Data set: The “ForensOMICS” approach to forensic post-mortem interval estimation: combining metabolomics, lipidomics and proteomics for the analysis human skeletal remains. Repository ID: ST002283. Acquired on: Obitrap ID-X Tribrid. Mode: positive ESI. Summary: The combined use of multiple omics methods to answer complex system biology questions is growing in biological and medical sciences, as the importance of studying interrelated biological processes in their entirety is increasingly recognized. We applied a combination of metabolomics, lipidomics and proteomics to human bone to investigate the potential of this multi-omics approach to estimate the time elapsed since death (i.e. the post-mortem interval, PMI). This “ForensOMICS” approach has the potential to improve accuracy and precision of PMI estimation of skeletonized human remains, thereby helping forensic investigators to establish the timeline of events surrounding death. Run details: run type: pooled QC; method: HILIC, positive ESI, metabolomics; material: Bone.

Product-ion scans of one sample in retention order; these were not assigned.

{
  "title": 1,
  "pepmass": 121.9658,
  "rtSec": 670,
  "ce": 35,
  "ions": [[54.055, 870], [94.065, 1000]]
}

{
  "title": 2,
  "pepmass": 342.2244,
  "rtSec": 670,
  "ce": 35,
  "ions": [[70.065, 542], [70.959, 194], [87.043, 257], [254.807, 243], [255.867, 220], [342.224, 1000]]
}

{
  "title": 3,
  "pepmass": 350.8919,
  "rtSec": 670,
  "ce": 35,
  "ions": [[89.059, 698], [90.976, 808], [114.963, 626], [151.096, 1000], [220.979, 757], [309.001, 750]]
}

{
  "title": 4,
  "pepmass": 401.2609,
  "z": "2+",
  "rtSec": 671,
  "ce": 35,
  "ions": [[88.204, 66], [89.059, 166], [90.288, 64], [99.635, 91], [99.639, 97], [100.712, 86], [104.090, 74], [109.887, 112], [124.028, 109], [124.140, 97], [127.404, 103], [127.991, 113], [132.467, 108], [133.085, 143], [145.849, 122], [147.997, 135], [173.376, 130], [173.462, 1000], [196.846, 142], [353.389, 156], [401.260, 538], [545.450, 166]]
}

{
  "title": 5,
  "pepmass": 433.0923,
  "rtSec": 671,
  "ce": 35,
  "ions": [[89.059, 62], [104.992, 76], [121.970, 41], [203.052, 97], [224.240, 52], [255.823, 42], [291.301, 47], [293.222, 45], [365.105, 1000], [387.088, 131]]
}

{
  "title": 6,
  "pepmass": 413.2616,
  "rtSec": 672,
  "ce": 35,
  "ions": [[70.065, 307], [80.080, 215], [81.110, 190], [123.103, 165], [175.969, 164], [196.040, 213], [274.017, 158], [413.261, 1000]]
}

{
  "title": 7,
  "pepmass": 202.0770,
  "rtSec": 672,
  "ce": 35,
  "ions": [[82.868, 27], [86.014, 38], [104.918, 30], [119.144, 32], [202.077, 1000]]
}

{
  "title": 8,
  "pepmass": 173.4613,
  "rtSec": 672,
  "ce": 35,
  "ions": [[85.091, 866], [95.049, 1000], [122.122, 834], [146.814, 914]]
}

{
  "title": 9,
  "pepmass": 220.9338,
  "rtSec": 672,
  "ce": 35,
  "ions": [[58.065, 348], [88.025, 240], [90.976, 1000], [123.028, 299]]
}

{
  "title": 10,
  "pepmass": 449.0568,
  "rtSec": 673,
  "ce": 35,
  "ions": [[78.029, 300], [126.140, 308], [137.003, 293], [166.962, 1000], [226.982, 408], [227.829, 310], [232.252, 284], [238.263, 359], [373.816, 302]]
}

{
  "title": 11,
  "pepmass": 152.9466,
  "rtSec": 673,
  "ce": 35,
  "ions": [[54.303, 336], [55.439, 387], [57.259, 318], [63.515, 296], [76.987, 327], [80.551, 326], [83.602, 346], [96.216, 409], [108.044, 340], [120.694, 335], [147.343, 544], [147.351, 574], [147.362, 1000], [147.371, 619], [147.381, 332]]
}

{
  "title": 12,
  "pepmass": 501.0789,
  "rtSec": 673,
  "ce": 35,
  "ions": [[117.091, 85], [248.026, 51], [365.105, 1000], [365.130, 78], [387.086, 77], [393.204, 71]]
}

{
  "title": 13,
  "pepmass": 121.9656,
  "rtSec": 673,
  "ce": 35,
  "ions": [[75.004, 833], [80.049, 810], [91.122, 941], [93.057, 1000], [111.136, 723]]
}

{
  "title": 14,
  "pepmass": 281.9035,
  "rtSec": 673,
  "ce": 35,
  "ions": [[66.920, 765], [194.061, 1000], [213.799, 731]]
}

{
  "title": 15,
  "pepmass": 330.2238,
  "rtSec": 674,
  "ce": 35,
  "ions": [[70.065, 161], [72.080, 228], [98.059, 150], [98.984, 366], [115.086, 129], [157.108, 164], [239.914, 155], [330.224, 1000]]
}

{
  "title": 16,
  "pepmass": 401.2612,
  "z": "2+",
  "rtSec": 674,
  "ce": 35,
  "ions": [[89.059, 122], [98.560, 81], [104.113, 83], [104.827, 103], [133.085, 236], [141.303, 108], [149.878, 117], [173.461, 1000], [180.678, 133], [182.221, 130], [197.009, 138], [224.053, 149], [258.466, 137], [300.105, 171], [343.818, 189], [370.126, 152], [397.973, 155], [435.302, 148], [476.348, 199], [519.664, 168], [579.998, 192], [744.424, 172]]
}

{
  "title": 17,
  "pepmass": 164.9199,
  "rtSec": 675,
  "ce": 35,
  "ions": [[50.257, 424], [56.548, 463], [58.560, 397], [68.777, 419], [75.865, 386], [90.235, 489], [91.426, 455], [93.364, 395], [109.890, 441], [147.337, 532], [147.345, 932], [147.355, 1000], [147.363, 830], [147.372, 718], [147.382, 495]]
}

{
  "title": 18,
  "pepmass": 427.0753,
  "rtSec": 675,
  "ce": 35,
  "ions": [[67.096, 711], [98.124, 844], [156.075, 971], [201.006, 945], [219.016, 1000], [321.045, 878], [351.896, 812], [363.862, 843]]
}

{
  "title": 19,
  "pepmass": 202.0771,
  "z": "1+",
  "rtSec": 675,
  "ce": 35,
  "ions": [[53.892, 28], [84.885, 28], [168.788, 29], [202.077, 1000]]
}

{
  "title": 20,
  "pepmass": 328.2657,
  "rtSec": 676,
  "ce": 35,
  "ions": [[64.013, 180], [75.026, 319], [89.059, 296], [93.036, 509], [98.984, 1000], [117.072, 332], [197.969, 182], [242.946, 214], [304.229, 237]]
}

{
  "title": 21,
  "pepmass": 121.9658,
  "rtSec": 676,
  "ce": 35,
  "ions": [[57.833, 661], [58.682, 708], [70.413, 627], [70.422, 811], [79.470, 708], [93.056, 1000], [94.539, 720], [94.709, 735]]
}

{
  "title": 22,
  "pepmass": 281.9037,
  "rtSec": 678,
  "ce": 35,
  "ions": [[90.976, 964], [91.869, 754], [134.096, 1000], [194.940, 682], [219.999, 649]]
}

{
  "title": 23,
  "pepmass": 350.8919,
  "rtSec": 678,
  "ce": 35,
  "ions": [[60.016, 812], [90.976, 934], [139.068, 873], [152.085, 800], [152.096, 938], [287.989, 1000]]
}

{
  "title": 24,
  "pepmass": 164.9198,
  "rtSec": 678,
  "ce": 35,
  "ions": [[56.001, 827], [62.981, 1000], [66.935, 630], [77.061, 685], [106.098, 687], [164.920, 711]]
}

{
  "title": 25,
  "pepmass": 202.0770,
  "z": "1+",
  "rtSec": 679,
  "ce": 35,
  "ions": [[79.783, 32], [96.892, 31], [117.706, 28], [132.425, 31], [158.230, 31], [173.463, 159], [202.077, 1000]]
}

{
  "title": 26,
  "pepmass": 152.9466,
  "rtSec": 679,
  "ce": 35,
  "ions": [[54.532, 858], [97.295, 1000]]
}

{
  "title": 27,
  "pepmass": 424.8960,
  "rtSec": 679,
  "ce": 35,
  "ions": [[75.014, 490], [90.976, 933], [91.013, 427], [173.980, 465], [220.933, 907], [288.921, 1000], [324.156, 449], [385.950, 480]]
}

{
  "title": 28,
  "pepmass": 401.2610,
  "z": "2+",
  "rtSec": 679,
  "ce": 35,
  "ions": [[89.059, 335], [89.105, 146], [92.886, 157], [98.489, 161], [105.537, 179], [110.578, 217], [133.085, 200], [133.608, 221], [136.800, 232], [136.842, 233], [145.173, 237], [160.150, 298], [164.270, 225], [173.460, 1000], [179.127, 235], [236.460, 294], [263.077, 337], [316.371, 286], [460.998, 314], [695.314, 315], [724.899, 318], [789.148, 376]]
}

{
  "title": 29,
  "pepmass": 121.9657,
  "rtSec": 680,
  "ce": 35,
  "ions": [[62.142, 771], [62.435, 712], [79.681, 789], [86.948, 1000]]
}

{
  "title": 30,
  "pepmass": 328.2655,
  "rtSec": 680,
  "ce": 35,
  "ions": [[64.993, 151], [75.026, 250], [81.962, 181], [89.059, 235], [93.036, 611], [98.984, 1000], [117.073, 248], [121.983, 188], [135.053, 203], [177.065, 174], [203.976, 196], [290.122, 191]]
}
